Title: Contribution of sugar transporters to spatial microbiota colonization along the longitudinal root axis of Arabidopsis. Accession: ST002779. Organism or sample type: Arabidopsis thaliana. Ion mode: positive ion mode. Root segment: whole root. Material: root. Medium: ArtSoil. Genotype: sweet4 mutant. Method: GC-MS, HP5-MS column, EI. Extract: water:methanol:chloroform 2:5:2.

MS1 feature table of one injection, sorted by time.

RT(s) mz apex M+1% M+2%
676 171.0 2.7e3 - -
676 82.0 2.2e3 - -
677 96.0 6.4e3 - -
677 61.0 6.2e3 - -
677 170.0 2.1e3 - -
677 283.1 1.7e3 33 20
677 107.9 1.5e3 - -
677 94.9 1.4e3 - -
677 240.0 1.3e3 - -
677 84.0 1.2e4 - -
677 237.1 2.4e3 - -
677 186.0 2.1e3 - -
677 276.0 1.7e3 - -
677 198.0 1.5e3 - -
677 254.0 1.7e3 - -
677 297.1 2.2e3 29 -
677 224.0 1.7e3 - -
679 161.0 1.6e3 - -
679 232.1 3.5e3 - -
679 101.0 3.3e3 - -
679 88.0 1.8e3 - -
679 187.0 1.6e3 - -
679 288.0 1.5e3 29 27
679 172.1 1.2e4 - -
679 142.1 1.1e4 - -
679 144.2 5.4e3 - -
679 214.1 4.5e3 26 -
679 114.0 3.6e3 - -
679 102.0 3.3e3 - -
679 128.0 2.9e3 - -
679 248.1 1.8e3 23 -
679 219.0 1.8e3 - -
680 133.0 1.1e4 - -
680 247.1 4.7e3 - -
680 68.0 3.6e3 - -
680 140.0 3.5e3 - -
680 221.0 2.0e3 - -
680 204.0 1.6e3 - -
680 200.0 1.7e3 - -
682 299.0 2.0e3 27 -
682 258.0 1.4e3 - -
682 144.0 6.2e3 - -
683 96.1 4.1e3 - -
683 95.1 4.0e3 - -
683 85.1 3.6e3 - -
683 201.1 3.1e3 23 -
683 125.0 1.8e3 - -
683 121.0 1.6e3 - -
683 82.0 1.5e3 - -
683 81.0 1.5e3 - -
683 252.0 1.4e3 - -
683 111.1 1.2e4 14 -
683 115.1 1.1e4 - -
683 143.0 9.4e3 - -
683 139.1 8.5e3 18 29
683 132.0 7.5e3 - -
683 109.1 7.5e3 - -
683 216.1 6.9e3 - -
683 215.1 4.4e3 - -
683 116.0 3.6e3 - -
683 257.1 1.8e3 - -
683 228.1 1.7e3 - -
683 217.1 3.9e3 - -
683 113.0 3.5e3 - -
683 129.0 3.4e3 - -
683 185.0 2.0e3 - -
683 194.0 1.3e3 - -
684 171.1 7.0e3 - -
684 329.1 2.4e3 26 -
684 172.0 2.0e3 - -
684 206.0 1.7e3 - -
688 278.2 6.9e3 27 6
688 221.0 2.4e3 - -
688 120.0 1.5e3 - -
689 243.1 2.4e3 - -
689 245.0 1.6e3 - -
690 66.9 2.6e3 - -
690 112.0 1.7e3 - -
690 342.1 9.8e3 36 16
691 211.0 1.9e3 - -
691 327.1 2.1e3 29 -
691 142.0 1.4e3 - -
691 447.0 1.7e3 - -
692 292.1 4.3e3 24 14
692 220.0 2.2e3 - -
692 205.1 2.5e3 - -
692 83.1 3.9e3 - -
692 231.1 2.3e3 - -
693 317.1 1.8e3 27 -
693 160.0 1.5e3 - -
693 201.0 1.4e3 - -
693 191.0 3.3e3 - -
693 125.0 1.3e3 - -
694 232.0 2.0e3 - -
694 217.0 2.8e3 - -
695 66.9 2.3e3 - -
695 187.0 1.3e3 - -
696 220.1 9.5e3 - -
696 218.1 8.2e3 - -
696 243.1 3.1e3 25 -
697 341.0 4.9e3 - -
697 324.9 1.7e3 - -
697 207.0 9.2e3 22 14
697 295.1 6.6e3 30 21
697 355.0 3.7e3 - -
697 281.0 3.0e3 - -
697 267.0 2.4e3 - -
697 342.0 2.3e3 - -
697 356.0 1.6e3 - -
697 326.9 1.3e3 27 -
698 219.1 4.5e3 - -
698 66.9 2.6e3 - -
699 83.1 3.6e3 - -
699 159.1 2.5e3 - -
699 125.0 1.3e3 - -
700 215.1 1.9e3 - -
701 244.0 1.3e3 - -
701 292.1 4.8e3 29 13
701 362.1 2.0e3 - -
701 220.1 2.7e3 - -
702 205.1 2.6e3 25 -
702 204.0 3.5e3 - -
703 83.0 2.6e3 - -
704 169.0 2.1e3 - -
704 201.1 1.7e3 - -
705 247.1 1.5e3 28 -
705 304.0 1.3e3 33 -
705 129.0 3.4e3 - -
705 198.0 3.0e3 - -
705 257.0 1.5e3 24 -
706 288.0 1.3e3 - -
706 229.0 1.3e3 - -
706 156.0 2.3e3 - -
706 185.0 1.9e3 - -
706 259.0 1.5e3 - -
707 243.0 1.5e3 - -
707 82.0 1.4e3 - -
707 184.0 9.4e3 - -
707 110.0 7.0e3 - -
707 70.0 6.4e3 - -
707 224.0 4.4e3 26 9
707 221.0 1.5e3 - -
708 299.0 4.8e3 28 -
708 205.0 1.4e3 - -
708 105.0 7.0e3 - -
708 250.1 7.5e3 23 9
708 84.0 7.2e3 - -
708 102.0 4.5e3 - -
708 104.0 3.9e3 - -
708 116.0 3.4e3 - -
708 144.0 2.0e3 - -
708 92.0 1.3e3 - -
708 91.1 8.2e3 - -
708 146.1 8.0e3 - -
708 132.0 7.6e3 - -
708 159.0 2.3e3 - -
708 114.0 2.2e3 - -
708 65.0 1.8e3 - -
708 173.0 1.7e3 - -
709 245.0 1.4e3 22 -
709 153.1 2.6e3 - -
710 66.9 2.6e3 - -
712 160.0 1.4e3 - -
713 156.0 1.6e3 - -
713 66.9 2.4e3 - -
715 159.1 8.0e3 17 12
715 141.0 1.3e3 - -
716 116.0 5.4e3 - -
716 118.0 3.5e3 - -
716 221.0 1.9e3 - -
716 144.0 1.3e3 - -
716 231.1 3.0e3 - -
716 393.1 1.3e3 - -
716 234.1 7.6e3 23 -
716 191.1 4.1e3 20 -
716 71.0 3.1e3 - -
717 217.1 7.8e3 - -
717 218.1 4.0e3 - -
717 219.0 1.6e3 - -
718 155.0 2.6e3 - -
719 227.1 5.7e3 24 16
719 301.1 2.2e3 - -
719 212.0 1.6e3 - -
719 363.1 1.2e3 32 -
719 344.2 3.3e3 36 23
719 154.0 1.9e3 - -
719 253.0 1.3e3 - -
719 283.0 2.5e3 - -
719 211.0 7.1e3 - -
721 157.0 2.7e3 - -
722 156.0 5.2e3 - -
722 254.1 2.3e3 - -
722 174.0 1.7e3 - -
722 327.1 3.7e3 25 -
723 179.0 1.8e3 18 -
723 244.1 2.3e3 - -
725 217.1 9.8e3 25 14
727 186.0 1.4e3 - -
727 159.0 2.3e3 - -
727 188.0 1.9e3 - -
728 170.0 1.6e3 - -
728 142.1 5.2e3 - -
728 216.1 1.5e3 - -
730 98.0 1.6e3 - -
730 144.0 1.3e3 - -
730 114.0 3.3e3 - -
730 174.1 2.9e3 - -
730 321.1 1.6e3 - -
730 99.0 1.4e3 - -
731 100.0 1.2e4 - -
731 133.0 1.1e4 - -
731 204.1 9.1e3 24 11
731 363.2 7.9e3 35 20
731 258.1 7.4e3 28 17
731 140.0 4.9e3 - -
731 219.1 3.9e3 - -
731 101.0 3.5e3 - -
731 320.1 3.5e3 - -
731 274.1 3.4e3 27 26
731 113.0 3.0e3 - -
731 85.0 2.7e3 - -
731 202.0 2.5e3 - -
731 203.0 2.1e3 - -
731 220.0 1.7e3 - -
731 155.1 1.7e3 - -
731 159.0 1.6e3 - -
731 244.1 1.4e3 - -
731 83.0 1.3e3 - -
731 141.0 1.3e3 - -
731 221.0 4.3e3 19 -
731 214.0 1.9e3 - -
731 190.0 1.7e3 - -
731 112.0 1.7e3 - -
731 189.0 1.3e3 - -
731 217.1 6.2e3 - -
733 223.1 5.6e3 - -
733 193.0 4.3e3 24 12
733 224.0 1.6e3 - -
733 267.1 8.4e3 21 16
733 282.0 2.5e3 33 -
734 262.1 5.6e3 27 -
736 192.1 1.1e4 - -
736 66.9 4.4e3 - -
736 122.1 3.6e3 - -
736 68.0 2.2e3 - -
736 110.1 1.1e4 13 -
736 83.1 8.6e3 - -
736 108.1 6.3e3 - -
736 97.0 5.6e3 - -
736 136.1 4.5e3 16 -
736 109.1 3.1e3 - -
736 145.0 1.6e3 - -
737 138.1 1.1e4 13 -
737 185.1 1.0e4 15 9
737 82.1 5.9e3 - -
737 81.0 4.8e3 - -
737 80.0 4.4e3 - -
737 94.1 4.2e3 - -
737 170.1 3.9e3 - -
737 62.0 2.8e3 - -
737 121.0 1.4e3 - -
737 95.1 3.4e3 - -
737 93.0 3.2e3 - -
737 153.0 1.3e3 - -
737 266.1 1.2e3 - -
737 217.1 3.7e3 - -
737 231.1 4.3e3 - -
740 188.1 8.1e3 - -
740 303.1 2.3e3 30 -
740 189.0 2.2e3 - -
740 172.0 1.3e3 - -
740 216.1 3.2e3 - -
740 190.0 1.7e3 - -
740 114.0 1.3e3 - -
740 141.0 1.5e3 - -
741 333.1 2.8e3 28 20
741 286.1 1.4e3 - -
741 204.0 3.7e3 - -
741 197.1 2.5e3 - -
741 86.0 2.5e3 - -
742 84.0 2.2e3 - -
742 397.2 6.4e3 36 14
742 377.1 5.4e3 22 8
743 129.0 4.1e3 - -
743 145.0 2.2e3 - -
743 257.2 9.9e3 21 -
743 66.9 2.5e3 - -
744 211.0 2.3e3 20 -
744 283.0 1.6e3 - -
746 457.2 1.2e3 26 -
746 214.1 2.3e3 - -
747 323.1 1.5e3 31 -
747 189.1 2.3e3 - -
747 403.1 1.7e3 32 -
748 295.0 1.5e3 30 25
748 208.0 1.3e3 - -
748 221.1 8.4e3 21 14
748 327.0 3.1e3 36 19
748 341.0 2.5e3 - -
748 415.0 1.7e3 - -
748 591.3 1.6e3 55 -
748 326.1 6.4e3 - -
748 281.0 3.0e3 29 -
749 66.8 2.8e3 - -
749 169.0 1.4e3 - -
749 271.0 2.8e3 21 11
750 231.1 2.2e3 - -
750 232.0 1.3e3 - -
750 355.0 4.3e3 37 29
750 157.0 1.3e3 - -
750 245.1 6.9e3 24 18
753 243.1 2.2e3 - -
758 307.1 4.3e3 32 20
758 275.1 1.4e3 27 -
758 205.0 1.6e3 - -
758 217.1 1.0e4 - -
759 245.1 3.7e3 - -
759 171.0 1.5e3 - -
759 363.1 1.4e3 - -
760 102.0 2.9e3 - -
760 316.1 1.8e3 - -
760 189.0 7.5e3 - -
760 190.0 5.4e3 - -
760 114.0 4.0e3 - -
760 169.0 2.1e3 - -
760 98.0 2.0e3 - -
760 202.0 1.0e4 - -
760 159.1 7.6e3 - -
760 115.0 6.6e3 - -
760 215.1 5.0e3 - -
760 348.1 4.2e3 30 17
760 333.1 4.1e3 29 -
760 243.1 4.1e3 - -
760 216.0 3.9e3 - -
760 172.0 2.9e3 - -
760 259.0 2.6e3 - -
760 144.0 2.5e3 - -
760 214.0 2.2e3 - -
760 336.1 2.2e3 34 12
760 244.1 2.0e3 - -
760 99.0 1.4e3 - -
760 258.1 8.1e3 - -
760 213.1 6.8e3 - -
760 118.0 4.9e3 - -
760 204.0 3.8e3 - -
760 128.0 3.6e3 - -
760 129.0 3.5e3 - -
760 203.0 3.4e3 - -
760 221.0 2.3e3 - -
760 84.0 2.0e3 - -
760 160.0 1.9e3 - -
760 174.0 1.9e3 - -
760 335.1 1.6e3 - -
760 125.0 1.5e3 - -
760 154.0 1.4e3 - -
760 173.0 1.3e3 - -
760 157.0 1.2e3 - -
760 103.0 1.0e4 - -
760 305.1 3.7e3 31 -
760 246.1 2.9e3 - -
761 271.1 5.2e3 22 19
761 408.2 2.7e3 - -
761 347.1 1.3e3 - -
761 307.1 3.0e3 - -
761 299.0 1.4e3 25 -
761 451.1 3.7e3 42 21
761 66.9 2.3e3 - -
764 197.0 1.5e3 - -
765 174.1 3.7e3 - -
765 66.9 2.6e3 - -
767 231.0 1.4e3 - -
767 155.0 1.9e3 - -
769 160.0 3.0e3 - -
769 277.1 3.0e3 32 21
769 189.0 5.7e3 - -
769 233.1 1.8e3 - -
769 169.1 1.8e3 - -
769 190.0 1.4e3 - -
770 205.1 3.3e3 - -
770 187.1 1.8e3 - -
770 303.0 1.3e3 - -
770 204.0 3.4e3 - -
770 416.2 1.5e3 34 23
771 90.0 2.1e3 - -
771 158.0 1.6e3 - -
771 155.1 6.8e3 - -
771 157.0 2.8e3 - -
771 83.0 2.4e3 - -
771 230.0 1.3e3 - -
772 156.0 8.0e3 - -
772 229.0 1.8e3 - -
772 243.1 2.7e3 - -
772 220.1 2.5e3 - -
774 224.1 2.3e3 - -
774 166.0 3.2e3 - -
774 181.0 2.5e3 - -
774 240.0 1.5e3 - -
774 116.0 5.2e3 - -
774 85.0 3.4e3 - -
774 255.0 2.0e3 - -
